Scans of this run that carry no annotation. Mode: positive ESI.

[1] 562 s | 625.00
intense (> 25 %): m/z 301.2167	357.2617
moderate (5–25 %): m/z 123.1170	163.0755	205.1226	211.1116	213.1277	297.1855	302.2203	324.3264	337.1775	357.1478	358.2653	415.2097	445.3139	459.2930	489.3402	618.3945	619.3977	622.4253
faint (≤ 5 %): m/z 133.0863	264.2330	276.2329	284.2020	322.2169	351.1303	369.3846	611.3041

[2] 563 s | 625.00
intense (> 25 %): m/z 163.0756	301.2173	302.2204	357.2617
moderate (5–25 %): m/z 123.1171	205.1225	213.1276	297.1859	322.2174	324.3266	337.1780	357.1478	358.2652	415.2098	445.3136	459.2930	489.3398	618.3947	619.3981
faint (≤ 5 %): m/z 189.1275	211.1117	227.1433	264.2328	351.1311	369.3847	533.3671	611.3032	622.4253

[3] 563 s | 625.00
intense (> 25 %): m/z 163.0756	301.2172	357.2615
moderate (5–25 %): m/z 123.1172	205.1228	213.1276	297.1856	302.2216	324.3265	337.1778	357.1475	358.2654	415.2098	489.3400	618.3947	619.3983
faint (≤ 5 %): m/z 164.0783	187.1120	189.1275	199.1122	209.0964	210.1035	211.1117	227.1431	322.2175	459.2930	533.3663	611.3046

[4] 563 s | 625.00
intense (> 25 %): m/z 163.0756	301.2165
moderate (5–25 %): m/z 123.1171	205.1227	209.0965	210.1038	213.1274	297.1855	302.2211	337.1775	357.2614	415.2094	489.3399	618.3947
faint (≤ 5 %): m/z 164.0779	165.0707	189.1273	199.1118	211.1106	227.1431	322.2174	324.3264	357.1474	358.2647	365.1364	401.2874	611.3039	619.3974

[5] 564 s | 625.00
intense (> 25 %): m/z 301.2170
moderate (5–25 %): m/z 123.1173	163.0756	205.1228	209.0967	210.1036	213.1277	297.1855	302.2208	337.1781	357.2615	401.2879	489.3403	618.3943
faint (≤ 5 %): m/z 164.0771	165.0707	189.1277	199.1120	211.1100	227.1433	279.1748	324.3269	357.1475	365.1371	415.2097	533.3666	611.3052	619.3974

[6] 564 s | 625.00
intense (> 25 %): m/z 209.0965	210.1036	301.2169
moderate (5–25 %): m/z 123.1171	163.0755	165.0703	205.1223	211.1090	213.1277	279.1753	297.1855	302.2216	337.1781	357.2614	401.2878	489.3401
faint (≤ 5 %): m/z 152.0624	164.0756	166.0767	182.1093	189.1278	357.1478	365.1371	402.2915	415.2097	503.3196	611.3044	618.3945

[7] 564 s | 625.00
intense (> 25 %): m/z 209.0966	210.1037	301.2173	401.2880
moderate (5–25 %): m/z 123.1172	133.0868	152.0620	163.0752	165.0702	166.0767	182.1091	194.0730	195.0804	205.1225	211.1090	213.1275	279.1754	297.1859	302.2206	337.1780	357.1476	357.2617	402.2914	415.2101	451.2314	489.3403	503.3196
faint (≤ 5 %): m/z 611.3043

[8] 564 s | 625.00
intense (> 25 %): m/z 209.0969	210.1039	301.2171	401.2876
moderate (5–25 %): m/z 123.1171	133.0868	152.0623	163.0748	165.0704	166.0767	167.0852	182.1093	194.0731	195.0807	211.1091	213.1280	279.1752	297.1858	302.2205	337.1786	357.2615	402.2910	451.2309	489.3404	503.3199
faint (≤ 5 %): m/z 205.1232	533.3664	611.3046

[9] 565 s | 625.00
intense (> 25 %): m/z 209.0964	210.1033	401.2876
moderate (5–25 %): m/z 165.0702	182.1094	211.1097	279.1749	297.1855	301.2168	337.1779	357.2614	402.2923	489.3402	503.3197
faint (≤ 5 %): m/z 89.0601	133.0867	152.0623	163.0744	166.0765	167.0851	194.0731	195.0805	280.1788	302.2201	451.2311	533.3661	577.3922	611.3046

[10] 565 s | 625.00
intense (> 25 %): m/z 209.0967	210.1038	401.2877
moderate (5–25 %): m/z 165.0701	182.1093	211.1088	279.1752	297.1855	301.2170	402.2917
faint (≤ 5 %): m/z 89.0600	133.0866	152.0621	166.0766	167.0847	194.0729	195.0801	239.1493	280.1798	337.1785	357.2616	403.2924	451.2311	489.3398	503.3195	533.3660	577.3922

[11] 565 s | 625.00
intense (> 25 %): m/z 209.0965	210.1035	401.2876
moderate (5–25 %): m/z 165.0703	211.1086	279.1745	297.1854	402.2911
faint (≤ 5 %): m/z 133.0864	166.0764	182.1093	194.0730	195.0803	301.2166	337.1775	403.2951	451.2302	533.3660

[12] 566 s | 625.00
intense (> 25 %): m/z 401.2877
moderate (5–25 %): m/z 209.0966	210.1036	297.1856	402.2903
faint (≤ 5 %): m/z 133.0867	165.0702	182.1091	211.1090	279.1750	337.1782	403.2973	533.3665

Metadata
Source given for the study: cover crops
Material: root exudate
Setting: hydroponic
Method: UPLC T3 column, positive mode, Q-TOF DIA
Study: CoverCrop RootExudates LCMS/MS DIA
Accession: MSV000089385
